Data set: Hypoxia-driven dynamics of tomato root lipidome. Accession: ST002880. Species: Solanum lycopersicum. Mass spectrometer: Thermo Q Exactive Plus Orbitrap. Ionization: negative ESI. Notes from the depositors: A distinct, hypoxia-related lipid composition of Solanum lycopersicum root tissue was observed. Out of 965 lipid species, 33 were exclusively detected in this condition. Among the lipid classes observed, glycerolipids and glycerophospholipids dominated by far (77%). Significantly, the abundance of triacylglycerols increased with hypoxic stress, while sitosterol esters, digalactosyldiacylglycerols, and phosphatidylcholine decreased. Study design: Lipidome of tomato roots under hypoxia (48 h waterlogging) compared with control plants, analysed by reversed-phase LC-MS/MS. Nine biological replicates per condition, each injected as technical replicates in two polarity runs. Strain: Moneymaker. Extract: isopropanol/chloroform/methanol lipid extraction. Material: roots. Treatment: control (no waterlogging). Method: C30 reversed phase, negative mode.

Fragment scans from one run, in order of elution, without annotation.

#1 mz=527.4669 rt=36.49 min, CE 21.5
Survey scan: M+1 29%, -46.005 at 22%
strong (>30%): 527.467
medium (5-30%): 212.911 241.913
weak (<5%): 93.016 112.984 199.850 215.934 325.845 389.131 435.422

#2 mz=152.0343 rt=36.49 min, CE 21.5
strong (>30%): 152.034
medium (5-30%): 122.036
weak (<5%): 79.896 109.028

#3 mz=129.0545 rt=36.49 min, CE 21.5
strong (>30%): 61.987 71.044 71.048 71.051 85.028 101.023 129.054

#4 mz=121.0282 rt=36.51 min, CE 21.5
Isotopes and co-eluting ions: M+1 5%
strong (>30%): 121.028
medium (5-30%): 70.326 70.331
weak (<5%): 68.849 94.028

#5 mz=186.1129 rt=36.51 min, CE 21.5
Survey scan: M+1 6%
strong (>30%): 125.096 186.113
medium (5-30%): 112.984 142.897 158.892
weak (<5%): 70.981 104.093 143.107 156.892

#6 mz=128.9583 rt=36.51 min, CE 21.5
strong (>30%): 61.987 85.028 99.924 101.023

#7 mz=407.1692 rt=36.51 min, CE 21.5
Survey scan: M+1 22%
strong (>30%): 112.984
medium (5-30%): 68.994
weak (<5%): 111.124 349.131 370.741

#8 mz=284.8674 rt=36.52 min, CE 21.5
strong (>30%): 252.877
medium (5-30%): 112.984 158.890
weak (<5%): 252.904 284.867

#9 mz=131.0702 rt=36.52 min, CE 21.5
strong (>30%): 85.064 87.044 113.925 131.070
medium (5-30%): 80.936 81.934 99.924 113.023

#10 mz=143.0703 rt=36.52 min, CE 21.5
strong (>30%): 71.043 71.048 71.051 99.043 113.925 143.070

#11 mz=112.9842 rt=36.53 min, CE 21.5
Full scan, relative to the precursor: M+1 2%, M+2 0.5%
strong (>30%): 68.994
medium (5-30%): 68.901 112.984

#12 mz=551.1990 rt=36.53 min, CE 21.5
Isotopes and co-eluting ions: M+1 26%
strong (>30%): 112.984
medium (5-30%): 68.994

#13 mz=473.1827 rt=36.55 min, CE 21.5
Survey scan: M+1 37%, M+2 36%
strong (>30%): 112.984
medium (5-30%): 68.994
weak (<5%): 105.968 240.015 450.240

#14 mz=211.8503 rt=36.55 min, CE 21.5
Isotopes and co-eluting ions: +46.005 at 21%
strong (>30%): 179.858 180.858
medium (5-30%): 71.046 71.050 118.923 211.848
weak (<5%): 71.053 128.082 167.107 176.881

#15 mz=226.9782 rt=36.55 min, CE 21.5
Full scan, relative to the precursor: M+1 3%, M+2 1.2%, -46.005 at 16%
strong (>30%): 112.984
medium (5-30%): 68.994

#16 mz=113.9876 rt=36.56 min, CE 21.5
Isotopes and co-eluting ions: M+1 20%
strong (>30%): 68.994 69.998
medium (5-30%): 59.049 113.988
weak (<5%): 57.033

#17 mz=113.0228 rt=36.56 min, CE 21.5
strong (>30%): 68.994

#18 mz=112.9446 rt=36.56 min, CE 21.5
strong (>30%): 68.994
weak (<5%): 59.049

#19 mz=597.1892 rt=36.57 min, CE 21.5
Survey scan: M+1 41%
strong (>30%): 115.919 158.975
medium (5-30%): 100.932 112.984
weak (<5%): 91.021 127.111 133.068 309.687 357.962 539.331

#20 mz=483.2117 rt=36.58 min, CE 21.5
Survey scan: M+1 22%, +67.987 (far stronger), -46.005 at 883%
strong (>30%): 71.046 112.984 115.919 158.975
medium (5-30%): 71.050 71.053 80.938 91.021 239.773

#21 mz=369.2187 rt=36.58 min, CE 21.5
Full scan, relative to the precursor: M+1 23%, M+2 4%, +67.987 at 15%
strong (>30%): 233.166 295.182
medium (5-30%): 112.984 232.987

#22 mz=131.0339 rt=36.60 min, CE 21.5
strong (>30%): 85.065 87.044 131.034
medium (5-30%): 59.012 61.008 69.033 99.924 113.925 114.869

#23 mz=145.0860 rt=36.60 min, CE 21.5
strong (>30%): 83.049 100.932 101.059 115.919
medium (5-30%): 71.046 71.050 99.080 99.925 116.920 145.086

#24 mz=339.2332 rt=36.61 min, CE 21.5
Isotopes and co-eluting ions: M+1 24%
strong (>30%): 339.233
weak (<5%): 163.112

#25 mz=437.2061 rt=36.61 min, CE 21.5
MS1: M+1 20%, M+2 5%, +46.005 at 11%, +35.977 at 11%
strong (>30%): 112.984
medium (5-30%): 68.994

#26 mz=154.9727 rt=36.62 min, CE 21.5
strong (>30%): 112.984
medium (5-30%): 58.990 60.986 68.994
weak (<5%): 154.973

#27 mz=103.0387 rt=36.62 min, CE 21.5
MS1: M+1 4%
strong (>30%): 57.033
medium (5-30%): 59.049 103.039
weak (<5%): 59.012 61.987

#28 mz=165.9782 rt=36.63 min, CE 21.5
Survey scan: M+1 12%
strong (>30%): 165.978
weak (<5%): 71.880 82.870

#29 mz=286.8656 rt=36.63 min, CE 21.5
strong (>30%): 254.876
medium (5-30%): 71.045 71.049 71.052 92.927 112.984 160.887
weak (<5%): 68.929 78.881 83.968

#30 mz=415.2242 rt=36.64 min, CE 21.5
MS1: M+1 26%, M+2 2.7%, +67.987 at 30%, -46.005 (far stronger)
strong (>30%): 54.022 82.889 112.984 212.910 213.913 241.913 242.914 253.137 266.257 373.905

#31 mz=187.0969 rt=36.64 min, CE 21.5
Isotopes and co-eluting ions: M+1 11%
strong (>30%): 125.096 158.892 159.893 187.097
medium (5-30%): 70.000 99.924 142.897 143.898
weak (<5%): 115.919 126.099

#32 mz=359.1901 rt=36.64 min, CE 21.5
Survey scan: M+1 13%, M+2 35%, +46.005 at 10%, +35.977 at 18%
strong (>30%): 112.984 233.165 295.181 359.186
medium (5-30%): 63.040 116.949 346.750

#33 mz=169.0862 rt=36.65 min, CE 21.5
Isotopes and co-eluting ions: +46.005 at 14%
strong (>30%): 125.096 169.086
medium (5-30%): 71.049 97.064 125.059

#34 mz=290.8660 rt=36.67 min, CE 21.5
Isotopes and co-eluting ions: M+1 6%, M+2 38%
strong (>30%): 258.876
medium (5-30%): 70.043 164.888
weak (<5%): 70.047 290.866

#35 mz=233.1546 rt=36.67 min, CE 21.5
strong (>30%): 200.940 201.940 233.155
medium (5-30%): 112.984 138.999 157.885 158.892 159.893 188.941 200.866

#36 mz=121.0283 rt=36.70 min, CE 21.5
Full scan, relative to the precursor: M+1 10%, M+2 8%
strong (>30%): 121.028
medium (5-30%): 70.326 70.330
weak (<5%): 51.221 51.629 60.444 62.383 80.591 94.028 115.622

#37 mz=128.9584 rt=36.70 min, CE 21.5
strong (>30%): 85.028
medium (5-30%): 78.099 85.091 101.023

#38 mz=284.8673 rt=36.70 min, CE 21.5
strong (>30%): 252.877
medium (5-30%): 112.984 158.890
weak (<5%): 58.942 181.844 252.904 284.866

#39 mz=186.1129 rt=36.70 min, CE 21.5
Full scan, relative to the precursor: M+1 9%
strong (>30%): 125.096 158.892 186.113
medium (5-30%): 142.897
weak (<5%): 89.932 99.924 110.063 112.984 120.041 145.812

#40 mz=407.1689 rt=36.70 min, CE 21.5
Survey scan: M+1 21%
strong (>30%): 112.984
weak (<5%): 68.994 84.120 189.924 399.310

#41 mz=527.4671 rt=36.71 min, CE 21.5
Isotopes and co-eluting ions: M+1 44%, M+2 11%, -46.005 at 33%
strong (>30%): 527.467
medium (5-30%): 71.047 212.910 241.913
weak (<5%): 71.051 93.017 112.984 115.919 116.927 199.850

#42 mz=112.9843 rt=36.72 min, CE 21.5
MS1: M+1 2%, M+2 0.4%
strong (>30%): 68.994
medium (5-30%): 68.902 112.984

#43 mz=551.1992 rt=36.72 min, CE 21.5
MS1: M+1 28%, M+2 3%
strong (>30%): 112.984
medium (5-30%): 68.994

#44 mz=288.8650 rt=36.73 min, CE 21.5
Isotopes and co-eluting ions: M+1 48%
strong (>30%): 256.875
medium (5-30%): 162.887
weak (<5%): 112.984 288.864

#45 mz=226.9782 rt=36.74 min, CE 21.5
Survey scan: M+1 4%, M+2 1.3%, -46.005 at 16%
strong (>30%): 112.984
medium (5-30%): 68.994

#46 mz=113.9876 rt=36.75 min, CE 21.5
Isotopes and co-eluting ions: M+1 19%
strong (>30%): 68.994 69.998
medium (5-30%): 113.988
weak (<5%): 57.033 59.049

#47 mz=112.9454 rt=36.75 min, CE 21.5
strong (>30%): 68.994
weak (<5%): 59.049

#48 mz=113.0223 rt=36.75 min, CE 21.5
strong (>30%): 68.994

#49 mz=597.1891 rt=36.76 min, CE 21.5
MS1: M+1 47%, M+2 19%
strong (>30%): 115.919 158.974
medium (5-30%): 100.932 112.985
weak (<5%): 65.074 174.886 189.954 247.087 317.310 381.948

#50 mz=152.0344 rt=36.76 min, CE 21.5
strong (>30%): 152.034
medium (5-30%): 71.045 71.049 71.053
weak (<5%): 52.996 65.098 71.038 75.898 109.029 122.036

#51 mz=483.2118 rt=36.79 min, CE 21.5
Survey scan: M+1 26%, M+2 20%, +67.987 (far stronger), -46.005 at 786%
strong (>30%): 69.037 69.041 112.984 158.974
medium (5-30%): 78.984 100.932 107.904 115.919 268.284

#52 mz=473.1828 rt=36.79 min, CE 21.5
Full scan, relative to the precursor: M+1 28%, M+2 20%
strong (>30%): 112.984
medium (5-30%): 68.994 71.045 71.050 71.053
weak (<5%): 139.953 190.110 206.985 245.052 253.904

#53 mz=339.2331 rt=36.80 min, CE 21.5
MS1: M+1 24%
strong (>30%): 339.233
weak (<5%): 163.111

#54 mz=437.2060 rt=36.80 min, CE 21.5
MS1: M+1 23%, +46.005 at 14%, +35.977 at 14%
strong (>30%): 112.984
medium (5-30%): 68.994

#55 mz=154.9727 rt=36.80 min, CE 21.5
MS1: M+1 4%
strong (>30%): 112.984
medium (5-30%): 58.990 60.986 68.994
weak (<5%): 101.037 111.080 154.973

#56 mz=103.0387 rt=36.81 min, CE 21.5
strong (>30%): 57.033
medium (5-30%): 59.049 61.987 103.039
weak (<5%): 94.048

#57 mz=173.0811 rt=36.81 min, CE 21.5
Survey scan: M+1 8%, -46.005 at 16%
strong (>30%): 111.080 173.081
medium (5-30%): 59.012 78.953 112.984 127.112 129.055 129.091 155.886 156.893

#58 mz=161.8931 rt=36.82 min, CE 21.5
strong (>30%): 161.894
medium (5-30%): 125.872
weak (<5%): 66.053 80.979 118.028 118.992

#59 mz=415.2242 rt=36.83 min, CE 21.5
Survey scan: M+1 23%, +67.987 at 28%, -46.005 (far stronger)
strong (>30%): 70.031 212.910
medium (5-30%): 101.115 112.984 200.852 213.912 296.064

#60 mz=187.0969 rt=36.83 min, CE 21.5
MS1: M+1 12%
strong (>30%): 125.096 159.893 187.097
medium (5-30%): 70.001 99.924 142.897 143.898 158.892
weak (<5%): 115.920 126.099
